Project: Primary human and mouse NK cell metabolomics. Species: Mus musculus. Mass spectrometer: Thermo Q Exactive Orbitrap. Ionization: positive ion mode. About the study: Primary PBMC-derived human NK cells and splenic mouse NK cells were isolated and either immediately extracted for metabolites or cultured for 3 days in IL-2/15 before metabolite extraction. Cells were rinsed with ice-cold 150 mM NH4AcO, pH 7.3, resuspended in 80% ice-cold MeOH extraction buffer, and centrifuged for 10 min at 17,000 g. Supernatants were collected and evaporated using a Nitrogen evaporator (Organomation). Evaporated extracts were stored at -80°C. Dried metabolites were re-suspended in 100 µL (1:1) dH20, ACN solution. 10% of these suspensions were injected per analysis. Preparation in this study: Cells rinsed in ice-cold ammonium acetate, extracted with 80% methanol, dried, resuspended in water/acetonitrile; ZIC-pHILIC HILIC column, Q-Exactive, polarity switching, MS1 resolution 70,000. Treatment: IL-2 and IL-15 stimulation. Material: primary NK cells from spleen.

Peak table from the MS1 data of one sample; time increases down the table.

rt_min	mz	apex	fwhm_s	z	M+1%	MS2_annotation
13.85	88.076	4.8e4	30	-	-
13.85	118.087	3.8e4	15	-	-
13.98	138.091	4.2e4	23	-	-	C8H12NO+
14.02	118.087	3.6e4	15	-	-
14.10	149.117	2.4e4	35	-	-
14.40	88.076	4.7e4	17	-	-
14.61	88.076	4.2e4	10	-	-
14.73	138.091	3.9e4	12	-	-
14.94	83.061	3.8e4	17	-	-
14.98	74.097	3.6e5	10	-	-
15.14	79.022	8.7e4	87	-	-
15.14	114.092	4.6e4	15	-	-	C6H12NO+
15.14	139.123	3.4e4	161	-	-
15.27	114.092	4.2e4	10	-	-	C6H12NO+
15.27	138.092	4.1e4	30	-	-	C8H12NO+
15.31	79.022	8.5e4	12	-	-
15.31	118.087	3.7e4	19	-	-
15.31	83.061	3.7e4	25	-	-
15.40	75.100	1.8e4	30	-	-
15.51	88.076	4.5e4	37	-	-
15.51	138.091	3.8e4	12	-	-	C8H12NO+
15.64	83.061	3.6e4	25	-	-
15.68	122.097	1.7e5	69	-	-	C8H12N+
15.81	118.087	3.6e4	42	-	-
15.85	88.076	4.7e4	30	-	-
15.85	138.092	4.2e4	20	-	-
15.96	143.040	2.9e4	109	1	6
16.01	74.097	3.4e5	17	-	-
16.22	143.040	3.1e4	19	-	-
16.34	88.076	4.6e4	20	-	-
16.38	79.022	1.0e5	72	-	-
16.38	114.092	4.9e4	74	-	-	C6H12NO+
16.38	138.092	4.0e4	42	-	-
16.51	112.088	3.3e4	20	-	-
16.51	168.946	2.1e4	32	-	-
16.54	105.043	2.0e4	35	-	-
16.59	128.954	9.9e4	30	-	-
16.59	118.087	3.7e4	27	-	-
16.59	106.972	2.1e4	28	-	-
16.63	88.076	4.6e4	30	-	-	C4H10NO+
16.63	149.117	2.7e4	92	-	-	C7H17O3+
16.67	138.091	4.3e4	15	-	-
16.76	144.928	4.5e4	25	-	-
16.88	171.149	1.2e5	74	-	-
16.88	114.092	4.9e4	17	-	-	C6H12NO+
16.88	83.061	3.6e4	17	-	-
17.01	119.040	1.8e4	101	-	-
17.04	79.022	1.1e5	30	-	-
17.09	160.902	3.7e4	32	-	-
17.09	94.930	2.0e4	24	-	-
17.13	138.091	4.1e4	19	-	-
17.13	250.051	3.0e4	37	1	10
17.13	176.875	2.1e4	24	-	-
17.25	79.022	1.1e5	14	-	-
17.25	118.087	3.7e4	44	-	-
17.37	74.097	2.1e5	13	-	-
17.45	122.097	1.6e5	68	-	-
17.45	88.076	4.6e4	32	-	-
17.50	74.097	3.4e5	28	-	-
17.54	83.061	3.0e4	30	-	-
17.58	171.149	1.2e5	55	-	-
17.58	138.092	4.2e4	43	-	-
17.67	114.092	5.0e4	49	-	-	C6H12NO+
17.67	88.076	4.6e4	25	-	-
17.71	118.087	3.7e4	23	-	-
17.91	74.097	3.1e5	43	-	-
18.00	88.076	4.5e4	18	-	-
18.17	114.092	4.8e4	23	-	-	C6H12NO+
18.29	74.097	2.1e5	13	-	-
18.29	83.061	3.1e4	33	-	-
18.59	138.091	4.2e4	30	-	-
18.67	83.061	3.1e4	27	1	8
18.76	74.097	3.3e5	50	-	-
18.76	118.087	3.6e4	35	-	-
18.84	114.092	5.4e4	53	-	-	C6H12NO+
18.87	88.076	4.6e4	43	-	-
18.92	83.061	2.8e4	13	-	-
19.00	118.087	3.4e4	17	-	-
19.04	88.076	4.4e4	20	-	-
19.25	83.061	3.2e4	27	-	-
19.29	118.087	3.5e4	36	-	-
19.34	138.091	4.2e4	56	-	-
19.38	122.097	1.5e5	57	-	-
19.38	88.076	5.1e4	10	-	-	C4H10NO+
19.55	122.097	1.5e5	21	-	-
19.59	74.097	3.0e5	20	-	-
19.72	138.091	4.0e4	10	-	-
19.72	139.018	3.4e4	260	-	-
19.76	139.123	2.7e4	55	-	-
19.84	114.092	4.9e4	18	-	-	C6H12NO+
19.93	83.061	3.2e4	30	-	-
20.09	83.061	3.1e4	27	-	-
20.18	149.117	3.4e4	190	-	-	C7H17O3+
20.22	171.149	1.5e5	143	-	-
20.22	135.102	1.0e5	755	-	-
20.22	114.092	6.9e4	27	-	-	C6H12NO+
20.22	88.076	5.2e4	42	-	-
20.22	112.087	4.3e4	111	-	-
20.22	138.092	4.0e4	10	-	-
20.22	194.085	2.7e4	286	-	-
20.26	152.071	2.8e4	356	1	10
20.30	118.087	3.9e4	35	-	-
20.34	74.097	2.8e5	20	-	-
20.34	79.022	1.3e5	196	-	-
20.34	143.040	9.7e4	240	-	-
20.34	123.041	3.5e4	181	-	-
20.39	102.128	3.2e4	228	1	8	C6H16N+
20.43	118.087	4.0e4	59	-	-
20.55	114.092	4.9e4	17	-	-	C6H12NO+
20.59	74.097	2.6e5	47	-	-
20.64	257.153	6.6e4	221	-	-
20.71	139.018	2.9e4	25	-	-
20.75	83.061	3.2e4	39	-	-
20.75	197.017	2.2e4	290	-	-
20.96	122.097	1.3e5	38	-	-
21.08	114.092	5.4e4	35	-	-	C6H12NO+
21.16	138.092	3.4e4	20	-	-	C8H12NO+
21.33	83.061	2.6e4	18	-	-
21.42	118.087	2.9e4	15	-	-
21.46	88.076	3.9e4	15	-	-
21.50	122.097	1.2e5	22	-	-
21.50	114.092	5.3e4	22	-	-	C6H12NO+
21.62	138.092	3.6e4	24	-	-
21.66	135.102	9.8e4	19	-	-
21.66	124.097	5.7e4	412	-	-
21.66	83.061	2.8e4	22	1	9
21.66	102.128	2.5e4	20	-	-
21.70	79.022	1.3e5	154	-	-
21.82	122.097	1.0e5	13	-	-
21.91	88.076	3.9e4	19	-	-
21.91	83.061	2.6e4	20	-	-
21.91	102.128	2.3e4	12	-	-
21.99	138.092	2.9e4	29	-	-
22.02	122.097	1.0e5	28	-	-	C8H12N+
22.02	119.040	6.0e4	250	-	-
22.15	88.076	3.7e4	29	-	-
22.15	102.128	2.4e4	58	-	-	C6H16N+
22.23	107.071	2.8e4	407	-	-
22.35	143.040	7.2e4	42	-	-
22.55	119.040	5.4e4	34	-	-
22.60	122.097	8.7e4	25	-	-
22.60	88.076	3.3e4	15	-	-
23.17	74.097	4.1e5	19	1	6
23.17	227.201	8.6e4	14	1	11	C14H27O2+
23.17	244.227	5.1e4	14	1	15
23.17	269.247	4.1e4	16	1	19
23.17	290.269	2.8e4	14	-	-
23.17	286.274	2.7e4	16	-	-
23.17	428.276	2.7e4	17	1	28
23.17	239.164	2.4e4	16	-	-
23.17	139.112	2.3e4	16	-	-
23.17	199.169	2.1e4	24	-	-
23.17	304.175	1.7e4	16	-	-
23.17	213.149	1.6e4	21	-	-
23.20	436.342	8.1e4	17	1	28
23.20	182.154	7.5e4	17	1	11	C11H20NO+
23.20	123.081	7.5e4	19	1	9
23.20	199.144	7.2e4	16	1	12	C10H19N2O2+
23.20	178.123	7.1e4	14	1	10
23.20	230.248	6.5e4	14	1	16
23.20	255.207	6.2e4	12	1	15
23.20	192.102	2.8e4	14	-	-
23.20	87.092	2.6e4	16	-	-
23.20	137.096	2.3e4	21	-	-
23.20	228.196	2.3e4	14	-	-
23.20	254.175	2.2e4	19	-	-
23.20	276.196	1.9e4	14	-	-
23.20	186.149	1.8e4	35	-	-
23.20	151.112	1.6e4	31	-	-
23.20	288.181	1.6e4	21	-	-
23.20	185.154	1.6e4	16	-	-
23.24	180.138	4.3e4	17	-	-
23.24	141.091	3.1e4	19	-	-
23.24	181.122	2.8e4	16	-	-
23.24	209.165	2.7e4	17	-	-
23.24	238.180	2.5e4	17	-	-
23.24	169.122	2.1e4	29	-	-
23.24	155.107	2.1e4	16	-	-
23.24	291.243	1.8e4	14	-	-
23.28	391.284	2.5e5	19	1	23
23.28	196.133	1.5e5	21	1	11	C11H18NO2+
23.28	149.024	1.0e5	19	1	9
23.28	88.076	6.9e4	19	-	-
23.28	154.123	4.8e4	16	1	13
23.28	164.107	4.6e4	17	-	-
23.28	139.075	4.5e4	19	-	-
23.28	237.196	3.9e4	16	1	16
23.28	388.227	3.6e4	17	-	-
23.28	252.159	2.8e4	14	-	-
23.28	196.170	2.0e4	14	-	-
23.28	258.279	1.9e4	16	-	-
23.28	208.170	1.9e4	14	-	-
23.28	192.160	1.6e4	24	-	-
23.32	122.097	3.3e6	9	1	10
23.32	171.149	1.5e5	21	-	-	C9H19N2O+
23.32	150.091	1.5e5	16	-	-	C9H12NO+
23.32	114.092	7.3e4	283	-	-	C6H12NO+
23.32	113.108	6.9e4	26	-	-
23.32	139.123	5.8e4	28	1	10
23.32	152.107	5.2e4	19	-	-
23.32	168.138	3.6e4	19	-	-
23.32	115.123	3.6e4	19	-	-
23.32	116.107	3.5e4	17	-	-	C6H14NO+
23.32	165.102	2.2e4	21	-	-
23.32	234.149	2.0e4	16	-	-
23.32	280.170	2.0e4	14	-	-
23.32	210.185	1.9e4	16	-	-
23.32	141.139	1.8e4	21	-	-
23.32	162.128	1.7e4	21	-	-
23.32	143.154	1.6e4	19	-	-
23.36	138.091	2.8e5	21	1	9	C8H12NO+
23.36	136.112	2.0e5	12	1	9
23.36	83.061	1.1e5	16	-	-
23.36	79.022	9.2e4	60	-	-
23.36	151.087	5.2e4	16	-	-
23.36	124.076	4.7e4	23	-	-
23.36	338.342	3.5e4	14	1	26
23.36	111.092	2.4e4	24	-	-
23.36	125.071	2.0e4	21	-	-
23.36	122.093	1.9e4	12	-	-
23.36	144.138	1.8e4	36	-	-
23.36	112.076	1.8e4	31	-	-
23.36	150.128	1.6e4	14	-	-
23.40	112.087	7.8e4	21	-	-	C5H10N3+
23.40	680.481	2.6e4	24	1	47
23.40	122.101	2.4e4	16	-	-
23.40	210.197	2.3e4	49	-	-
23.40	122.092	2.2e4	12	-	-
23.40	121.089	2.1e4	16	-	-
23.40	169.134	1.9e4	26	-	-
23.40	122.100	1.9e4	14	-	-
23.47	202.180	1.5e5	31	1	11
23.47	95.061	3.7e4	149	-	-	C5H7N2+
23.47	137.108	1.9e4	28	-	-
23.47	97.077	1.8e4	41	-	-
23.51	112.087	8.6e4	95	-	-	C5H10N3+
23.60	123.092	2.1e4	26	-	-
23.64	88.076	7.8e4	17	-	-
23.88	88.076	7.5e4	111	-	-
24.41	122.097	1.8e5	22	-	-
24.41	171.149	1.7e5	66	-	-
24.49	149.117	5.1e4	419	-	-	C7H17O3+
24.57	138.092	6.5e4	12	-	-	C8H12NO+
24.65	122.097	1.8e5	19	-	-
24.69	171.149	1.7e5	53	-	-
24.73	432.280	2.6e4	82	1	23
24.81	344.228	3.6e4	87	1	17	C14H30O8 [M+NH4]+
24.85	79.022	8.7e4	53	-	-
24.85	300.202	2.6e4	89	-	-
24.89	388.254	3.4e4	77	1	20
24.89	250.988	2.8e4	92	-	-
24.89	476.307	1.6e4	80	-	-
24.93	122.097	2.0e5	31	-	-
24.93	138.092	6.7e4	133	-	-	C8H12NO+
25.05	239.149	1.6e4	87	-	-
25.41	79.022	8.4e4	17	-	-
25.65	88.076	6.9e4	12	-	-
25.69	146.980	4.0e4	91	-	-
25.73	171.113	1.6e5	118	-	-	C8H15N2O2+
25.90	171.149	1.7e5	29	-	-
25.98	122.097	2.0e5	80	-	-
25.98	88.076	7.6e4	19	-	-
26.01	90.092	3.9e4	214	-	-
26.09	79.022	8.2e4	53	-	-
26.17	144.982	8.8e4	152	-	-
26.17	88.076	7.3e4	26	-	-
26.45	116.107	6.0e4	188	-	-	C6H14NO+
26.50	81.045	3.7e4	201	-	-
26.58	79.022	7.9e4	17	-	-
26.70	116.107	6.5e4	15	-	-	C6H14NO+
26.74	90.092	4.1e4	12	-	-
26.86	228.232	2.0e4	43	1	16
26.90	171.149	1.7e5	43	-	-
26.90	83.061	1.3e5	65	-	-
26.94	122.097	2.0e5	34	-	-
26.94	116.107	7.5e4	14	1	8	C6H14NO+
26.94	88.076	6.8e4	46	-	-
26.98	112.087	6.2e4	24	-	-	C5H10N3+
27.01	90.092	4.6e4	22	-	-
27.01	186.222	4.6e4	197	-	-
27.01	81.045	3.8e4	55	-	-
27.14	88.113	1.1e5	246	-	-
27.14	102.128	7.8e4	236	-	-	C6H16N+
27.22	79.022	7.8e4	41	1	3
27.26	90.092	4.4e4	14	-	-
27.29	88.076	6.6e4	14	-	-
27.29	130.159	6.5e4	89	-	-
27.45	122.097	1.9e5	26	-	-
27.53	88.076	6.6e4	22	-	-
27.62	138.092	5.6e4	36	-	-	C8H12NO+
27.69	102.128	9.1e4	38	-	-	C6H16N+
27.78	118.087	3.6e4	75	-	-
27.86	113.108	2.2e4	84	-	-
